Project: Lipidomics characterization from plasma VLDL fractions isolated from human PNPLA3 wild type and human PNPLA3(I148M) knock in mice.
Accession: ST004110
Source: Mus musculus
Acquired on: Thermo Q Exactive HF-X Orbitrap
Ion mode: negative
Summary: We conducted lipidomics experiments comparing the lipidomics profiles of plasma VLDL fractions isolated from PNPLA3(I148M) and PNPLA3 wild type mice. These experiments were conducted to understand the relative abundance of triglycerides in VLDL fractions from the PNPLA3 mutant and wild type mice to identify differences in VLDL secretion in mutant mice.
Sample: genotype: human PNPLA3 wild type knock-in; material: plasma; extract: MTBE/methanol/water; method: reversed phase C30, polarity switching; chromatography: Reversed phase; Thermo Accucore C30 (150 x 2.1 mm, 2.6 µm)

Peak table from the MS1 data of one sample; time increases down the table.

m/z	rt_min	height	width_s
258.9165	16.35	1.3e5	7
312.9110	16.35	7.8e4	20
225.8968	16.35	6.9e4	6
353.9548	16.36	1.0e5	44
300.0816	16.36	8.2e4	41
534.9325	16.36	7.2e4	6
540.9236	16.36	6.9e4	11
523.5094	16.36	6.3e4	7
311.1692	16.38	9.1e4	26
301.1152	16.38	6.9e4	14
482.9571	16.39	9.0e4	4
230.0414	16.41	7.5e4	17
568.8926	16.41	7.4e4	16
455.1522	16.41	6.7e4	5
248.7296	16.42	1.1e5	15
656.8224	16.44	1.2e5	28
203.0206	16.44	1.2e5	19
249.2143	16.44	9.1e4	15
499.4363	16.44	6.8e4	10
231.0481	16.44	6.5e4	9
249.0141	16.45	7.9e4	10
301.5251	16.45	6.7e4	16
249.9638	16.47	1.6e5	5
843.6607	16.47	1.1e5	10
231.1102	16.47	6.0e4	11
471.9431	16.48	6.8e4	9
371.9016	16.49	1.1e5	15
550.9452	16.49	8.2e4	16
758.9426	16.49	6.8e4	9
468.4509	16.49	6.0e4	6
439.8890	16.51	6.2e4	15
219.0984	16.51	6.1e4	27
719.5870	16.51	6.1e4	11
455.1519	16.52	8.7e4	7
430.9285	16.52	6.2e4	7
230.0977	16.52	5.6e4	11
540.8576	16.54	6.7e4	19
731.6234	16.54	6.7e4	16
756.9453	16.54	5.7e4	9
560.8766	16.55	1.3e5	11
582.8820	16.55	9.1e4	16
317.9656	16.55	7.4e4	11
367.9069	16.55	5.1e4	4
224.9019	16.57	1.3e5	23
232.9319	16.57	9.7e4	10
229.1084	16.57	5.0e4	12
325.1845	16.58	1.1e5	97
362.9416	16.60	1.0e5	16
253.0893	16.60	6.0e4	6
247.7951	16.61	1.1e5	70
793.6290	16.64	7.2e4	17
228.9825	16.64	5.0e4	9
346.9975	16.66	8.6e4	8
386.1299	16.67	7.3e4	11
468.4513	16.67	6.3e4	4
239.9028	16.67	5.7e4	13
300.0816	16.69	9.3e4	13
243.0604	16.70	1.1e5	26
248.8308	16.70	9.3e4	11
315.0820	16.70	8.9e4	17
770.9611	16.71	1.0e5	38
1029.8746	16.71	7.6e4	8
425.4008	16.73	8.6e4	11
236.1057	16.73	6.5e4	10
358.8994	16.74	1.0e5	18
568.8928	16.77	1.0e5	50
278.1110	16.77	8.2e4	50
331.1126	16.77	6.4e4	10
224.9052	16.79	1.4e5	18
709.6471	16.79	1.1e5	28
249.2142	16.79	1.1e5	26
230.0415	16.79	7.8e4	11
446.9064	16.80	1.5e5	144
357.1529	16.80	9.4e4	22
523.5099	16.80	8.5e4	33
249.1154	16.82	8.0e4	10
482.4664	16.82	6.6e4	24
468.4507	16.82	6.4e4	4
262.9895	16.83	1.1e5	55
554.8738	16.83	9.8e4	73
467.9481	16.83	6.6e4	11
427.9716	16.83	5.2e4	7
624.8594	16.85	9.2e4	24
216.1178	16.85	8.5e4	34
804.5930	16.86	9.0e4	4
208.0725	16.89	8.6e4	41
372.1272	16.91	1.1e5	23
701.5848	16.91	1.0e5	72
482.9577	16.92	9.6e4	43
414.1246	16.92	7.0e4	19
248.8265	16.93	1.1e5	11
301.5244	16.93	7.8e4	26
537.5258	16.93	7.8e4	20
468.4509	16.95	9.3e4	46
731.6232	16.95	8.6e4	11
235.9193	16.95	8.3e4	54
762.6025	16.95	7.9e4	49
219.0984	16.96	7.9e4	21
239.9029	16.96	6.5e4	5
583.5311	16.96	5.4e4	6
358.0866	16.98	8.2e4	22
208.0494	16.98	7.5e4	7
396.8911	16.98	5.8e4	7
582.9093	16.99	7.8e4	14
540.8577	16.99	7.6e4	40
249.1163	17.01	9.3e4	5
758.9434	17.01	8.2e4	12
249.0143	17.01	6.9e4	6
552.9427	17.01	5.7e4	8
400.1089	17.01	5.1e4	6
288.9363	17.02	5.5e4	11
228.9054	17.04	9.8e4	6
227.0281	17.04	7.3e4	54
814.6015	17.05	1.2e5	68
536.8638	17.05	8.9e4	33
346.9971	17.05	7.1e4	12
555.4987	17.05	7.1e4	9
411.3849	17.05	6.1e4	9
375.1639	17.07	5.5e4	6
467.4474	17.08	2.1e5	120
329.1585	17.08	9.1e4	76
492.8560	17.08	6.4e4	10
301.1153	17.10	1.1e5	36
249.1200	17.11	8.5e4	12
540.9242	17.11	6.2e4	6
616.8706	17.11	5.2e4	5
693.6527	17.13	9.5e4	6
413.0906	17.13	8.3e4	59
209.1543	17.13	7.7e4	36
225.8969	17.13	7.5e4	21
731.6206	17.14	1.2e5	8
325.9561	17.14	7.6e4	11
458.8953	17.14	5.9e4	6
500.9068	17.14	5.3e4	11
703.5922	17.15	8.8e4	5
315.0822	17.15	7.1e4	8
250.9807	17.17	1.4e5	15
285.9092	17.17	1.3e5	31
472.9361	17.17	7.5e4	16
259.9359	17.17	6.3e4	11
294.1794	17.18	7.8e4	8
642.8072	17.18	6.4e4	11
249.1171	17.20	1.1e5	64
232.9320	17.20	9.7e4	18
854.6739	17.21	1.2e5	4
536.9292	17.21	1.1e5	120
552.9424	17.21	7.4e4	26
367.9072	17.21	5.2e4	6
652.8291	17.23	8.0e4	44
427.1563	17.23	7.3e4	7
550.9448	17.24	8.4e4	16
399.9599	17.24	6.3e4	5
273.1204	17.26	7.7e4	12
534.9318	17.26	7.7e4	12
656.8230	17.29	1.0e5	60
237.0757	17.29	9.7e4	41
840.9458	17.29	9.3e4	34
250.1601	17.29	9.3e4	17
386.1300	17.29	9.0e4	9
484.9549	17.29	7.0e4	10
427.9715	17.29	6.6e4	20
241.0948	17.29	5.2e4	7
536.8635	17.30	8.3e4	8
264.9343	17.30	6.2e4	5
235.9192	17.32	8.6e4	21
248.8267	17.32	7.6e4	8
920.9528	17.32	5.7e4	5
582.8818	17.33	7.7e4	27
344.0906	17.33	7.6e4	5
315.0820	17.35	9.3e4	9
325.1843	17.35	9.2e4	18
384.0839	17.35	5.7e4	5
300.0815	17.36	1.0e5	35
290.1194	17.37	1.1e5	75
762.6029	17.37	7.7e4	12
770.9616	17.37	6.9e4	4
245.9889	17.37	6.0e4	9
828.6585	17.39	9.2e4	4
550.8800	17.40	8.1e4	13
218.0780	17.42	8.4e4	52
482.9577	17.42	7.2e4	18
208.0725	17.42	7.0e4	4
528.4702	17.42	6.8e4	11
249.9639	17.43	2.1e5	70
372.1271	17.43	8.3e4	21
709.6470	17.45	9.7e4	16
231.0484	17.45	6.7e4	12
396.8915	17.45	6.2e4	10
514.8938	17.46	1.1e5	10
582.9088	17.46	9.2e4	8
292.0902	17.46	5.9e4	8
399.9598	17.46	5.3e4	8
249.2140	17.48	1.2e5	19
425.4003	17.48	8.7e4	31
443.1511	17.49	1.2e5	41
610.8423	17.49	6.6e4	10
238.0078	17.51	9.6e4	39
288.9364	17.51	6.6e4	8
590.8979	17.51	5.6e4	8
337.9063	17.52	8.5e4	36
